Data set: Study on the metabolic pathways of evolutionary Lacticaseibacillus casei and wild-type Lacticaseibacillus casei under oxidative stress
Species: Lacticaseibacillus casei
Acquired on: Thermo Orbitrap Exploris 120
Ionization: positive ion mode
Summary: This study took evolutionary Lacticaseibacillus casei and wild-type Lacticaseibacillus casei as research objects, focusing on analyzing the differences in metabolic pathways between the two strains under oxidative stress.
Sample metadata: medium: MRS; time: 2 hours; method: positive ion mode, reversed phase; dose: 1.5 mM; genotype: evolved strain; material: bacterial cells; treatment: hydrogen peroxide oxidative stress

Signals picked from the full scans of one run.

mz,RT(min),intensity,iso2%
501.2675,3.07,5.4e6,-
515.2466,3.07,4.6e6,-
472.2407,3.07,3.5e6,-
345.1447,3.07,2.7e6,-
774.6965,3.07,2.4e6,-
546.7506,3.07,2.1e6,-
235.6704,3.07,2.0e6,-
373.2446,3.07,1.8e6,-
280.1293,3.08,9.8e6,-
346.1976,3.08,6.2e6,-
519.2413,3.08,4.9e6,-
490.2276,3.08,3.5e6,-
294.1450,3.08,3.2e6,-
339.6641,3.08,2.9e6,-
212.1337,3.08,2.8e6,-
745.8468,3.08,3.9e6,-
808.3966,3.08,3.7e6,-
411.7272,3.08,3.2e6,-
543.2767,3.08,2.9e6,-
854.3967,3.08,2.6e6,-
730.3376,3.08,2.5e6,-
678.3215,3.08,2.4e6,-
402.2350,3.08,2.4e6,-
180.6381,3.08,2.3e6,-
657.3207,3.08,2.3e6,-
845.3824,3.08,2.2e6,-
381.6930,3.08,2.1e6,-
399.2366,3.08,2.1e6,-
270.8204,3.08,2.0e6,-
84.9288,3.08,1.9e6,-
635.8052,3.09,1.1e7,-
485.3588,3.09,9.9e6,-
585.7823,3.09,5.9e6,-
560.9261,3.09,5.8e6,-
855.3858,3.09,2.9e6,-
377.2036,3.09,2.9e6,-
625.2938,3.09,2.3e6,-
731.3232,3.09,2.3e6,-
432.2403,3.09,2.1e6,-
786.7097,3.09,2.0e6,-
